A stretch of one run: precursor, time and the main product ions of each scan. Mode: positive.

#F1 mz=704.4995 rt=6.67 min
[108.0837]=56, [115.0793]=41, [117.0871]=100, [157.1244]=41, [195.1480]=33, [204.1670]=38, [223.0710]=33, [248.2525]=33, [262.2024]=44, [292.2174]=40, [353.2659]=34, [365.1383]=72, [468.3164]=45, [691.6394]=39

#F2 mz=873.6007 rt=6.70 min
[99.0758]=8, [186.1215]=9, [189.0871]=10, [215.1447]=9, [216.9251]=11, [310.9707]=9, [360.7511]=8, [573.1731]=9, [724.9099]=8, [796.7154]=8, [829.0143]=8, [871.1282]=16, [871.6317]=16, [873.6102]=100

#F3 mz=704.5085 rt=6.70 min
[101.0902]=41, [108.0839]=54, [117.0862]=74, [137.1030]=34, [175.1306]=100, [251.0721]=37, [291.2020]=35, [328.0324]=36, [365.1234]=63, [366.1445]=47, [416.2454]=38, [443.2818]=33, [483.3613]=39, [674.2044]=36

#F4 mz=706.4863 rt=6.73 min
[87.0427]=8, [99.0770]=15, [117.0863]=20, [175.1282]=26, [195.1450]=13, [233.1737]=12, [337.1130]=12, [365.1472]=16, [442.3200]=12, [447.3040]=9, [563.3429]=8, [619.0478]=8, [704.8262]=9, [706.4774]=100

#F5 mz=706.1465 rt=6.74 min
[101.0920]=10, [137.1063]=9, [166.1357]=8, [175.1294]=15, [176.1351]=7, [195.1503]=16, [232.1340]=7, [291.2297]=9, [336.8654]=8, [337.1072]=7, [365.1387]=16, [523.3990]=9, [690.5128]=7, [706.1483]=100

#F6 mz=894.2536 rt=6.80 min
[223.0602]=17, [297.0878]=17, [299.0558]=32, [300.0705]=20, [355.0689]=100, [356.0695]=46, [357.0691]=17, [371.1044]=68, [372.0989]=24, [373.0963]=31, [429.0902]=36, [445.1201]=37, [446.1213]=33, [577.1190]=17

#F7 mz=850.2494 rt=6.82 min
[223.0604]=19, [281.0518]=25, [299.0628]=34, [355.0696]=100, [356.0694]=32, [357.0641]=26, [360.0341]=17, [371.0999]=86, [372.1024]=51, [373.0993]=61, [429.0887]=39, [430.0907]=37, [445.1222]=46, [850.2508]=19

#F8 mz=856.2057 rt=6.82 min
[169.0490]=38, [299.0594]=66, [355.0667]=89, [357.0737]=71, [371.1023]=96, [372.1045]=63, [373.0989]=100, [429.0810]=38, [431.0868]=96, [445.1214]=49, [446.1202]=43, [447.1140]=78, [448.1214]=62, [773.1222]=38

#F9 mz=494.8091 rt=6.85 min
[116.0631]=11, [296.8108]=10, [297.9416]=10, [318.7890]=11, [336.7986]=30, [361.7899]=10, [363.7974]=21, [382.8084]=22, [453.7868]=16, [473.8107]=10, [487.8148]=23, [489.8068]=100, [490.8157]=11, [493.2466]=13

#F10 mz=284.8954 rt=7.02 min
[192.8784]=12, [215.8849]=15, [228.8906]=24, [233.8989]=54, [234.9002]=12, [235.8867]=11, [238.8819]=13, [243.8843]=24, [256.9066]=16, [261.8961]=100, [262.8984]=14, [263.8907]=29, [279.9043]=53, [280.8983]=11

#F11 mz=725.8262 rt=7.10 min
[99.0770]=10, [157.1174]=10, [175.1293]=10, [267.8399]=8, [273.1751]=9, [445.2729]=8, [467.3023]=9, [495.2731]=13, [607.3899]=32, [663.4495]=48, [664.4542]=39, [665.4603]=9, [686.4402]=9, [725.8300]=100

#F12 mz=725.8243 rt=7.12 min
[204.1554]=25, [233.1749]=16, [313.2000]=15, [380.2415]=16, [495.2667]=22, [551.3245]=26, [607.3926]=33, [608.4009]=25, [663.4559]=49, [664.4568]=47, [665.4666]=20, [685.4153]=16, [686.4440]=28, [725.8303]=100

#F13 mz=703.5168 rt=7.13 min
[87.0393]=14, [99.0778]=42, [108.0846]=24, [115.0735]=19, [117.0883]=100, [137.1007]=16, [166.1272]=20, [175.1298]=60, [233.1743]=21, [251.1852]=10, [292.2234]=10, [365.1343]=23, [365.1670]=11, [657.4713]=18

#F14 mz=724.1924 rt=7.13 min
[117.0871]=43, [175.1257]=32, [349.2620]=22, [373.1054]=23, [401.2680]=25, [443.2687]=25, [495.2661]=41, [551.3293]=27, [552.3162]=23, [607.3901]=68, [608.3939]=57, [663.4495]=96, [664.4689]=100, [685.4260]=37

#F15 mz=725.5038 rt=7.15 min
[87.0409]=17, [99.0759]=16, [117.0872]=21, [157.1160]=29, [175.1324]=16, [265.1122]=16, [337.1064]=16, [467.3011]=19, [495.2576]=29, [607.3863]=41, [608.3929]=16, [663.4546]=100, [664.4677]=34, [725.4972]=77

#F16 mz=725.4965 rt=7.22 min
[108.0824]=18, [117.0872]=59, [137.1017]=33, [157.1195]=33, [175.1376]=20, [233.1760]=29, [262.1918]=18, [551.3203]=15, [603.5419]=16, [607.3831]=38, [663.4680]=49, [664.4619]=44, [685.4628]=17, [725.4961]=100

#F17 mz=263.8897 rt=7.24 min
[118.9617]=7, [130.9982]=6, [148.9601]=6, [168.1496]=6, [212.8772]=10, [220.8458]=5, [243.8817]=8, [244.1595]=10, [244.8867]=6, [253.9076]=6, [254.9064]=7, [258.9044]=6, [262.1369]=100, [262.2079]=6

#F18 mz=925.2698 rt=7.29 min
[285.0147]=14, [297.0831]=14, [299.0613]=28, [355.0717]=61, [356.0745]=29, [357.0638]=16, [371.1018]=100, [372.0982]=21, [429.0869]=28, [431.1046]=14, [445.1186]=31, [446.1174]=13, [521.1351]=12, [925.2583]=16

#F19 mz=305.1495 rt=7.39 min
[105.0282]=29, [149.0945]=29, [193.9084]=26, [211.8914]=42, [234.8707]=23, [253.9067]=24, [261.0450]=42, [262.9045]=26, [280.9010]=100, [282.8865]=30, [283.8921]=24, [298.9362]=32, [303.1432]=81, [303.2386]=23

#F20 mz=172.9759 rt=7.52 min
[84.9554]=25, [90.8979]=14, [116.9705]=16, [122.9518]=8, [125.9609]=9, [129.9947]=9, [131.9268]=51, [133.9279]=14, [137.9614]=13, [149.9380]=100, [151.9370]=20, [152.9603]=9, [153.9559]=18, [167.9499]=12

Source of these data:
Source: Homo sapiens
Mass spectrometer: maXis
Clinical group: healthy
Material: feces
Study: DrugMetabolism
